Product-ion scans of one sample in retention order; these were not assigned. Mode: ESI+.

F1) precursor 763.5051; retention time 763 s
763.5085/100;728.5252/38;506.1178/67;505.1078/47;431.0913/54;417.0436/71;415.0254/44;361.0285/89;360.0206/44;359.0331/67;358.0634/48;357.0720/46;355.0731/52;301.0592/57;299.0642/69;282.0533/56;281.0520/73;239.0936/73;227.0340/41;225.0444/43;149.0458/72;147.0682/42

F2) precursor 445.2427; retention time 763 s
445.2454/100;443.3062/27;442.3981/18;426.3951/17;399.2307/58;384.2773/16;353.2295/15;345.1943/19;341.1799/27;242.9300/13;239.0960/16;235.2505/14;232.1056/13;176.0624/41;170.9719/18;163.1460/17;140.0380/15;132.1035/13;130.1617/18;116.9932/17;110.0718/13;90.9810/19

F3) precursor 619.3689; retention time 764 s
619.3659/100;617.4470/19;616.5760/20;574.3741/11;515.3120/11;393.3595/11;370.9925/12;368.2713/11;363.3096/11;356.0822/11;344.1388/13;270.2016/10;244.2973/11;243.9464/19;234.2761/10;232.0390/13;210.0504/12;207.0934/16;206.9303/11;204.1374/11;187.1439/10;88.0470/16

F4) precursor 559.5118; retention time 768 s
559.5114/100;557.4866/26;557.4382/43;555.2030/13;516.3279/13;515.3018/15;457.2780/12;399.2287/14;399.1731/14;377.1293/12;339.1789/12;313.2079/13;310.9007/12;306.9699/14;226.9534/24;216.9499/12;198.0215/13;189.0507/11;173.0222/11;158.9638/12;135.0500/13;90.9797/13

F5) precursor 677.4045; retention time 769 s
677.4025/100;675.5984/19;675.5502/51;675.4406/67;674.6241/20;551.3204/17;441.1476/19;407.2090/22;371.1642/17;341.0970/19;324.3207/19;320.8645/17;313.1768/18;301.1470/19;289.9347/22;289.1465/24;287.0882/20;270.9812/20;265.1779/19;242.2833/32;230.2482/18;185.0058/19

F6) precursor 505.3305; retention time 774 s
503.8035/17;503.4582/19;503.3508/18;503.2805/100;502.4702/16;483.2906/15;466.9639/16;457.2804/25;439.1394/18;437.3193/16;391.3018/14;390.1780/14;371.1630/42;357.2440/14;243.1942/15;226.9423/15;218.9197/14;216.9223/16;176.0640/18;158.9648/25;144.0816/17;135.0020/22

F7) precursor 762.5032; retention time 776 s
762.5010/100;566.3671/14;504.1123/15;480.2479/13;431.1105/14;430.0913/18;429.0864/22;361.0255/21;360.0313/18;359.0317/20;345.9874/13;314.1000/13;301.0578/28;300.0589/22;299.0631/24;297.2725/15;282.0516/13;239.0888/18;221.0861/21;167.0546/14;155.1782/13;149.0435/25

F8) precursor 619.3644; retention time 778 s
619.3600/100;617.5835/21;617.4258/23;616.5724/16;551.0568/12;497.2870/10;446.9576/10;433.3409/12;418.0956/11;413.2241/15;409.2613/10;406.3788/11;405.1935/11;386.1003/16;343.9740/14;286.9803/14;257.0637/10;251.0939/10;233.1165/12;200.9502/12;181.9441/13;161.0189/12

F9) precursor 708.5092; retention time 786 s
706.6520/17;706.4476/14;667.1027/19;665.4632/17;664.4597/51;663.4510/46;660.4497/14;609.4005/21;608.3822/48;607.3845/100;605.3699/20;551.3257/66;550.2137/25;542.1392/14;529.3208/15;496.2776/30;495.2673/39;449.0877/16;437.1949/14;341.1968/14;226.9546/38;216.9243/18

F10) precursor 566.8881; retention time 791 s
565.3650/8;565.3139/8;532.3542/13;525.2867/9;408.2788/10;363.7410/10;362.9270/10;343.2646/9;327.3329/9;312.3346/9;294.9300/9;282.2793/8;281.9927/8;242.2845/11;227.9505/17;226.9516/100;203.9694/11;173.1176/12;159.9696/13;158.9640/32;150.9215/10;90.9762/10

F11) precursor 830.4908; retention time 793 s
764.5170/27;763.5027/54;762.5057/100;760.7027/14;714.9449/9;659.1601/11;556.9321/10;551.5127/10;430.9221/13;388.9005/10;362.9236/16;352.8955/16;294.9353/12;282.9182/9;261.0872/9;226.9525/29;216.9229/24;208.8906/11;185.9957/11;177.0447/11;165.1138/20;158.9659/10

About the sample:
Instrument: maXis
Run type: blank
Project: CF Strains Todd Hewitt Agar
Accession: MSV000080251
